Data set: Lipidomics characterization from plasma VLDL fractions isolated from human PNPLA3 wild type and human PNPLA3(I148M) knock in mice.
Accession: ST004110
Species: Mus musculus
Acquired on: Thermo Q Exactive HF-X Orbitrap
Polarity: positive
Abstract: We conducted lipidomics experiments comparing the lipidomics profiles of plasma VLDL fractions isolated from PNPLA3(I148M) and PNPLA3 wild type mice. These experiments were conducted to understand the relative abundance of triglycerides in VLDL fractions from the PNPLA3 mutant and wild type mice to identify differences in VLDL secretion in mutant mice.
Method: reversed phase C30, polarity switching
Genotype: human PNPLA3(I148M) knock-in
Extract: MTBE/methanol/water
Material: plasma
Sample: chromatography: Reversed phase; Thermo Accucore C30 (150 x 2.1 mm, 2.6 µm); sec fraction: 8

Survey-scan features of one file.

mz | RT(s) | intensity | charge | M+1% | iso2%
272.2583 | 90 | 5.4e5 | 1 | 18 | -
217.1622 | 91 | 5.2e5 | 1 | 17 | -
242.2842 | 91 | 5.0e5 | 1 | 19 | -
230.2479 | 96 | 3.5e5 | - | - | -
403.3895 | 97 | 1.0e6 | 1 | 27 | 6
268.1907 | 98 | 3.9e5 | - | - | -
306.2637 | 99 | 2.2e6 | 1 | 19 | 2
429.4052 | 103 | 1.0e6 | 1 | 27 | 5
365.1360 | 107 | 1.1e7 | 1 | 22 | 3
360.1805 | 107 | 4.4e6 | 1 | 22 | 4
343.1540 | 107 | 3.0e6 | 1 | 22 | 3
388.2118 | 107 | 1.7e6 | 1 | 23 | 4
431.2177 | 107 | 6.6e5 | 1 | 26 | -
381.1098 | 107 | 5.1e5 | 1 | 24 | -
312.2296 | 112 | 5.6e5 | 1 | 20 | -
252.1958 | 112 | 4.3e5 | - | - | -
355.2353 | 112 | 3.8e5 | - | - | -
267.1719 | 113 | 5.5e6 | 1 | 14 | -
455.4208 | 116 | 7.2e5 | 1 | 33 | -
378.3211 | 117 | 4.0e5 | 1 | 23 | -
301.1409 | 118 | 2.2e6 | 1 | 17 | -
324.2168 | 118 | 9.0e5 | 1 | 21 | -
342.1675 | 118 | 5.2e5 | - | - | -
288.2532 | 118 | 3.9e5 | - | - | -
279.1590 | 119 | 6.8e6 | 1 | 17 | 1
399.2507 | 119 | 1.3e6 | 1 | 20 | -
475.4473 | 123 | 4.7e5 | 1 | 37 | -
431.4210 | 127 | 1.4e7 | 1 | 28 | 4
353.9361 | 131 | 8.1e5 | - | - | -
501.4628 | 132 | 4.0e5 | 1 | 37 | -
355.9342 | 132 | 4.0e5 | - | - | -
332.3310 | 136 | 3.5e5 | 1 | 28 | -
457.4365 | 137 | 1.1e7 | 1 | 29 | 5
425.2146 | 139 | 3.9e5 | 1 | 19 | -
403.2328 | 140 | 4.4e5 | 1 | 21 | -
387.3945 | 143 | 1.0e6 | - | - | -
214.2166 | 145 | 7.0e5 | - | - | -
445.4365 | 150 | 4.0e5 | 1 | 32 | -
413.4102 | 154 | 9.4e5 | 1 | 28 | -
330.3365 | 167 | 1.1e6 | 1 | 21 | -
228.2323 | 167 | 3.9e5 | 1 | 15 | -
503.4785 | 177 | 3.7e5 | 1 | 31 | -
286.3103 | 179 | 3.7e5 | 1 | 23 | -
356.3523 | 180 | 9.5e5 | 1 | 24 | -
459.4523 | 184 | 9.6e6 | 1 | 29 | 5
415.4260 | 188 | 6.3e5 | 1 | 26 | -
464.3586 | 202 | 1.5e6 | 1 | 28 | 4
652.4187 | 202 | 5.1e5 | 1 | 38 | -
268.2998 | 202 | 4.9e5 | 1 | 21 | -
376.2634 | 202 | 4.2e5 | 1 | 31 | -
551.3814 | 202 | 3.5e5 | 1 | 26 | -
469.3139 | 202 | 3.4e5 | 1 | 21 | -
529.3998 | 203 | 1.9e7 | 1 | 29 | 6
528.3936 | 203 | 1.2e6 | - | - | -
588.4475 | 210 | 6.8e5 | 1 | 36 | 9
487.3525 | 211 | 1.3e6 | 1 | 26 | 5
544.4213 | 212 | 1.2e6 | 1 | 32 | 7
415.4258 | 214 | 5.8e5 | 1 | 32 | -
500.3948 | 216 | 1.7e6 | 1 | 31 | 6
456.3684 | 219 | 1.9e6 | 1 | 30 | 5
654.3325 | 220 | 6.5e5 | 1 | 35 | 9
412.3421 | 222 | 1.3e6 | 1 | 27 | -
417.2975 | 222 | 4.5e5 | 1 | 25 | -
636.4240 | 234 | 2.2e6 | 1 | 36 | 8
358.3678 | 249 | 9.2e5 | 1 | 23 | -
284.2947 | 253 | 1.2e6 | - | - | -
312.3624 | 255 | 6.3e5 | 1 | 22 | -
354.3003 | 293 | 7.8e5 | 1 | 23 | -
303.2893 | 301 | 4.9e5 | 1 | 19 | -
325.2712 | 303 | 1.6e6 | 1 | 21 | -
382.4407 | 320 | 1.6e6 | 1 | 29 | -
284.2947 | 387 | 1.9e6 | 1 | 23 | -
452.3948 | 401 | 6.8e5 | - | - | -
406.3292 | 402 | 4.4e5 | - | - | -
540.4475 | 404 | 8.0e5 | - | - | -
688.5212 | 404 | 4.6e5 | 1 | 33 | -
702.5370 | 406 | 6.0e5 | - | - | -
391.2842 | 410 | 2.1e6 | 1 | 28 | -
413.2663 | 410 | 1.3e6 | 1 | 29 | -
496.4211 | 410 | 7.5e5 | - | - | -
658.5105 | 411 | 8.2e5 | 1 | 38 | -
644.4949 | 411 | 4.9e5 | 1 | 39 | -
584.4738 | 412 | 7.4e5 | 1 | 38 | -
614.4844 | 413 | 1.1e6 | - | - | -
556.4424 | 413 | 6.4e5 | - | - | -
600.4687 | 413 | 5.6e5 | - | - | -
483.4088 | 413 | 4.2e5 | 1 | 22 | -
393.2980 | 417 | 6.3e5 | 1 | 22 | -
672.5260 | 417 | 4.2e5 | 1 | 43 | -
371.3155 | 417 | 3.5e5 | 1 | 32 | -
628.4999 | 418 | 6.1e5 | - | - | -
746.5628 | 424 | 4.2e5 | - | - | -
665.5973 | 430 | 3.6e5 | - | - | -
719.6500 | 435 | 4.3e5 | - | - | -
699.6042 | 438 | 9.9e5 | 1 | 50 | -
739.5741 | 438 | 4.2e5 | 1 | 45 | -
721.5858 | 439 | 7.0e5 | 1 | 56 | -
701.6198 | 440 | 1.6e7 | 1 | 50 | -
723.6016 | 440 | 7.0e6 | 1 | 50 | 13
789.6835 | 440 | 1.1e6 | 1 | 52 | 15
718.6467 | 441 | 8.6e5 | - | - | -
745.6575 | 441 | 6.1e5 | - | - | -
683.6093 | 444 | 3.9e5 | - | - | -
702.2141 | 445 | 4.1e5 | 1 | 63 | 52
681.6511 | 446 | 6.6e6 | 1 | 46 | 11
703.6308 | 446 | 5.2e6 | 1 | 39 | 10
746.6777 | 458 | 4.8e5 | - | - | -
312.3259 | 460 | 4.7e5 | 1 | 24 | -
338.3417 | 481 | 1.6e6 | 1 | 25 | -
729.6511 | 502 | 5.7e5 | - | - | -
360.3236 | 512 | 5.3e5 | 1 | 29 | -
466.5351 | 581 | 5.3e5 | 1 | 40 | -
786.6326 | 582 | 4.2e5 | 1 | 49 | -
393.3391 | 599 | 1.3e6 | - | - | -
394.3518 | 602 | 1.2e6 | - | - | -
786.6326 | 609 | 4.8e5 | 1 | 41 | -
745.6575 | 611 | 4.4e5 | - | - | -
657.5936 | 612 | 2.5e6 | - | - | -
674.6202 | 614 | 3.8e5 | - | - | -
679.5756 | 616 | 1.4e6 | 1 | 49 | -
658.5969 | 616 | 1.3e6 | 1 | 44 | -
395.3501 | 619 | 3.8e5 | - | - | -
637.6249 | 623 | 6.1e5 | 1 | 48 | 10
801.5990 | 632 | 2.3e6 | 1 | 46 | 12
493.4732 | 644 | 6.0e5 | 1 | 37 | -
683.6093 | 645 | 6.3e5 | 1 | 54 | -
801.5991 | 659 | 2.6e6 | 1 | 43 | 11
393.3397 | 661 | 5.9e5 | - | - | -
494.5663 | 677 | 2.2e6 | 1 | 39 | 7
393.3391 | 689 | 4.8e5 | - | - | -
255.1063 | 703 | 4.9e5 | - | - | -
730.6812 | 723 | 5.0e5 | - | - | -
744.7007 | 723 | 3.9e5 | - | - | -
703.6554 | 724 | 1.7e6 | 1 | 21 | -
667.6139 | 725 | 1.4e6 | - | - | -
667.6623 | 728 | 8.1e5 | - | - | -
689.6442 | 728 | 5.2e5 | 1 | 27 | -
745.6977 | 733 | 5.7e5 | 1 | 49 | -
705.5910 | 733 | 3.6e5 | 1 | 54 | -
707.6067 | 733 | 1.5e7 | 1 | 50 | 12
773.6885 | 733 | 3.1e6 | - | - | -
775.6949 | 733 | 5.1e5 | 1 | 26 | -
753.7195 | 733 | 3.8e5 | - | - | -
685.6249 | 734 | 2.5e7 | 1 | 50 | 25
702.6517 | 734 | 4.1e6 | - | - | -
668.6171 | 735 | 7.4e5 | - | - | -
806.5703 | 735 | 5.1e5 | 1 | 51 | -
665.6561 | 737 | 7.2e6 | 1 | 44 | -
211.1168 | 737 | 1.1e6 | - | - | -
209.1007 | 737 | 6.9e5 | - | - | -
681.5793 | 737 | 5.4e5 | 1 | 37 | -
409.3128 | 737 | 4.5e5 | - | - | -
283.0803 | 737 | 4.2e5 | - | - | -
269.0646 | 737 | 4.0e5 | - | - | -
360.3234 | 737 | 3.9e5 | - | - | -
237.0960 | 737 | 3.7e5 | - | - | -
376.3955 | 738 | 7.4e6 | 1 | 28 | 4
253.0907 | 738 | 4.4e6 | 1 | 10 | 7
240.1148 | 738 | 4.2e5 | - | - | -
268.1098 | 738 | 4.0e5 | - | - | -
251.1115 | 738 | 3.9e5 | - | - | -
395.3514 | 738 | 3.8e5 | - | - | -
760.6295 | 739 | 3.4e6 | 1 | 45 | 9
738.6476 | 740 | 6.4e7 | 1 | 45 | 12
737.6414 | 740 | 2.7e6 | - | - | -
774.6919 | 740 | 1.7e6 | - | - | -
521.5047 | 740 | 6.2e5 | - | - | -
859.7624 | 741 | 5.6e5 | 1 | 52 | -
709.6922 | 741 | 4.1e5 | 1 | 45 | -
759.5880 | 742 | 1.2e7 | 1 | 45 | 11
570.5475 | 742 | 9.3e6 | 1 | 41 | 8
742.5613 | 742 | 2.5e6 | 1 | 44 | 13
729.6623 | 742 | 2.1e6 | 1 | 46 | 14
745.6561 | 742 | 8.6e5 | 1 | 48 | 18
743.6773 | 742 | 7.8e5 | 1 | 65 | -
758.5822 | 742 | 7.0e5 | - | - | -
770.6901 | 742 | 5.9e5 | 1 | 38 | -
769.6913 | 742 | 3.9e5 | - | - | -
723.6030 | 743 | 6.6e6 | 1 | 52 | 12
764.5433 | 743 | 1.3e6 | 1 | 41 | 9
789.6829 | 743 | 7.8e5 | 1 | 55 | 17
830.6252 | 743 | 6.5e5 | 1 | 44 | -
569.5414 | 743 | 5.1e5 | - | - | -
610.1846 | 745 | 4.7e5 | 1 | 47 | 30
782.5703 | 757 | 4.2e5 | 1 | 46 | -
758.5700 | 773 | 8.7e5 | 1 | 45 | -
682.4875 | 774 | 7.5e5 | - | - | -
522.5977 | 775 | 6.4e6 | 1 | 38 | 8
723.5125 | 777 | 1.3e6 | 1 | 54 | 14
663.4543 | 778 | 8.0e6 | 1 | 46 | 11
726.4631 | 778 | 6.8e5 | - | - | -
680.4809 | 779 | 6.2e6 | 1 | 48 | -
751.5182 | 779 | 3.2e6 | 1 | 50 | -
801.4954 | 779 | 5.3e5 | 1 | 56 | -
685.4361 | 780 | 2.4e6 | 1 | 49 | -
837.5919 | 780 | 4.2e5 | - | - | -
736.5070 | 780 | 4.0e5 | 1 | 53 | -
727.4660 | 783 | 3.6e5 | - | - | -
722.5900 | 789 | 3.8e5 | - | - | -
707.4910 | 790 | 7.8e5 | - | - | -
